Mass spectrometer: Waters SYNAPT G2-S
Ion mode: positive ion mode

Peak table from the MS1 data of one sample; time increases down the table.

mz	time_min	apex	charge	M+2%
325.052	0.35	1.4e2	-	-
396.793	0.41	9.2e1	-	-
142.949	0.71	9.7e2	-	-
314.085	0.77	4.4e3	-	-
187.071	0.77	3.3e3	-	-
203.053	0.77	3.3e3	-	-
110.060	0.77	2.7e3	-	-
244.080	0.77	2.4e3	-	-
164.920	0.77	1.6e3	-	-
332.095	0.77	1.5e3	-	-
217.155	0.85	4.7e3	-	-
156.077	0.85	4.6e3	-	-
173.092	0.85	4.0e3	-	-
158.129	0.85	3.8e3	-	-
126.056	0.85	3.8e3	-	-
158.093	0.85	3.6e3	-	-
126.092	0.85	3.5e3	-	-
157.098	0.85	3.3e3	-	-
187.108	0.85	3.1e3	-	-
185.091	0.85	3.0e3	-	-
228.086	0.85	2.9e3	-	-
265.086	0.85	2.7e3	-	-
170.081	0.85	2.7e3	-	-
115.087	0.85	2.6e3	-	-
186.076	0.85	2.5e3	-	-
172.097	0.85	2.5e3	-	-
291.105	0.85	2.2e3	-	-
152.071	0.85	2.1e3	-	-
118.062	0.85	2.0e3	-	-
148.061	0.85	1.9e3	-	-
156.102	0.85	1.9e3	-	-
255.097	0.85	1.9e3	-	-
245.077	0.85	1.6e3	-	-
210.088	0.85	1.4e3	-	-
286.142	0.85	1.2e3	-	-
243.097	0.85	1.1e3	-	-
143.119	0.91	4.5e3	-	-
272.124	0.91	4.3e3	-	-
112.051	0.91	3.2e3	-	-
226.070	0.91	3.1e3	-	-
152.033	0.91	2.5e3	-	-
173.056	0.91	2.4e3	-	-
155.045	0.91	1.7e3	-	-
242.045	0.91	1.5e3	-	-
274.093	0.91	1.3e3	-	-
136.015	0.99	2.6e3	-	-
185.104	0.99	2.3e3	-	-
302.084	0.99	2.0e3	-	-
132.988	0.99	1.9e3	-	-
491.085	0.99	1.8e3	-	-
253.077	0.99	1.2e3	-	-
295.086	0.99	8.3e2	-	-
230.187	1.05	3.3e3	-	-
180.052	1.05	1.9e3	-	-
197.006	1.05	1.4e3	-	-
354.129	1.05	1.4e3	-	-
111.008	1.05	1.3e3	-	-
332.113	1.05	1.2e3	-	-
229.097	1.05	1.2e3	-	-
235.080	1.05	9.0e2	-	-
128.046	1.05	8.7e2	-	-
202.086	1.05	8.6e2	-	-
261.989	1.05	7.0e2	-	-
376.111	1.05	6.8e2	-	-
336.118	1.05	5.9e2	-	-
180.066	1.05	4.2e2	-	-
247.108	1.11	4.5e3	-	-
389.132	1.11	4.1e3	1	-
199.108	1.11	2.8e3	-	-
238.093	1.11	2.1e3	-	-
349.139	1.11	2.1e3	-	-
230.081	1.11	1.9e3	-	-
350.124	1.11	1.4e3	-	-
331.129	1.11	1.3e3	-	-
170.060	1.11	1.0e3	-	-
124.992	1.11	7.3e2	-	-
276.123	1.11	6.7e2	-	-
173.962	1.11	5.6e2	-	-
147.045	1.19	4.5e3	-	-
143.035	1.19	4.0e3	-	-
231.084	1.19	3.9e3	-	-
304.067	1.19	3.7e3	-	-
258.061	1.19	3.7e3	-	-
157.014	1.19	3.6e3	-	-
276.071	1.19	3.6e3	-	-
286.055	1.19	2.9e3	-	-
122.097	1.19	2.9e3	-	-
383.094	1.19	2.1e3	-	-
227.139	1.19	1.8e3	-	-
271.140	1.19	1.8e3	-	-
230.138	1.19	1.3e3	-	-
222.039	1.19	9.8e2	-	-
163.088	1.19	6.0e2	-	-
230.102	1.25	4.3e3	-	-
181.097	1.25	3.1e3	-	-
185.068	1.25	3.0e3	-	-
213.124	1.25	2.5e3	-	-
184.097	1.25	2.5e3	-	-
168.030	1.25	2.0e3	-	-
325.053	1.25	1.9e3	-	-
199.021	1.25	1.8e3	-	-
353.084	1.25	1.8e3	-	-
198.075	1.25	1.6e3	-	-
258.109	1.25	1.3e3	-	-
397.110	1.25	6.8e2	-	-
171.149	1.25	5.5e2	-	-
367.063	1.33	3.3e3	1	12
269.111	1.33	3.1e3	-	-
267.080	1.33	6.3e2	-	-
164.108	1.33	5.2e2	-	-
119.090	1.33	5.2e2	-	-
193.931	1.33	5.2e2	-	-
389.815	1.33	5.1e2	-	-
311.122	1.33	4.9e2	-	-
208.062	1.33	4.6e2	-	-
326.087	1.38	4.5e3	-	-
260.059	1.38	2.8e3	-	-
136.931	1.38	1.7e3	-	-
229.032	1.38	1.6e3	-	-
185.043	1.38	1.2e3	-	-
234.043	1.38	1.1e3	-	-
176.069	1.38	8.9e2	-	-
231.135	1.38	8.3e2	-	-
242.103	1.38	7.3e2	-	-
186.113	1.38	3.7e2	-	-
110.061	1.46	3.7e3	-	-
108.045	1.46	3.4e3	-	-
104.071	1.46	2.9e3	-	-
143.082	1.46	2.1e3	-	-
195.077	1.46	1.9e3	-	-
143.002	1.46	9.0e2	-	-
237.019	1.46	5.4e2	-	-
148.040	1.52	3.4e3	-	-
149.023	1.52	3.2e3	-	-
273.095	1.52	1.3e3	-	-
250.960	1.52	5.7e2	-	-
195.913	1.52	5.1e2	-	-
413.265	1.52	4.7e2	-	-
321.083	1.52	4.0e2	-	-
269.088	1.52	3.7e2	-	-
112.076	1.58	3.8e3	-	-
279.094	1.58	2.8e3	-	-
121.065	1.58	2.6e3	-	-
152.108	1.58	2.6e3	-	-
251.136	1.58	2.0e3	-	-
199.060	1.58	1.9e3	-	-
167.033	1.58	1.9e3	-	-
341.048	1.58	1.8e3	-	-
300.050	1.58	1.0e3	-	-
115.039	1.58	5.8e2	-	-
141.959	1.58	3.6e2	-	-
357.104	1.66	4.0e3	-	-
204.066	1.66	3.2e3	-	-
212.103	1.66	3.2e3	-	-
222.078	1.66	2.1e3	-	-
143.035	1.66	1.8e3	-	-
155.082	1.66	1.6e3	-	-
379.085	1.66	1.5e3	-	-
113.964	1.66	1.1e3	-	-
152.032	1.71	2.9e3	-	-
150.092	1.71	2.8e3	-	-
137.988	1.71	7.9e2	-	-
165.067	1.79	4.7e3	-	-
256.118	1.79	4.0e3	-	-
223.107	1.79	4.0e3	-	-
210.076	1.79	4.0e3	-	-
150.056	1.79	3.8e3	-	-
169.061	1.79	3.6e3	-	-
265.086	1.79	2.6e3	-	-
375.224	1.79	2.5e3	-	-
213.075	1.85	4.7e3	-	-
180.102	1.85	3.8e3	-	-
174.056	1.85	3.6e3	-	-
100.076	1.85	3.5e3	-	-
182.045	1.85	3.1e3	-	-
182.118	1.85	2.6e3	-	-
138.092	1.85	2.5e3	-	-
237.087	1.85	1.7e3	-	-
330.166	1.93	4.3e3	-	-
252.086	1.93	4.2e3	-	-
194.118	1.93	4.1e3	-	-
264.087	1.93	3.6e3	-	-
226.069	1.93	3.5e3	-	-
366.176	1.93	3.2e3	-	-
212.091	1.93	3.2e3	-	-
224.092	1.93	2.9e3	-	-
299.110	1.93	2.9e3	-	-
140.071	1.93	2.0e3	-	-
162.022	1.93	1.9e3	-	-
234.078	1.93	1.9e3	-	-
164.107	1.93	1.8e3	-	-
293.113	1.93	1.8e3	-	-
288.088	1.93	1.7e3	-	-
244.062	1.93	1.7e3	-	-
285.091	1.93	1.4e3	-	-
112.039	1.93	1.3e3	-	-
307.127	1.99	4.7e3	-	-
238.107	1.99	4.5e3	-	-
254.102	1.99	4.2e3	-	-
156.077	1.99	3.4e3	-	-
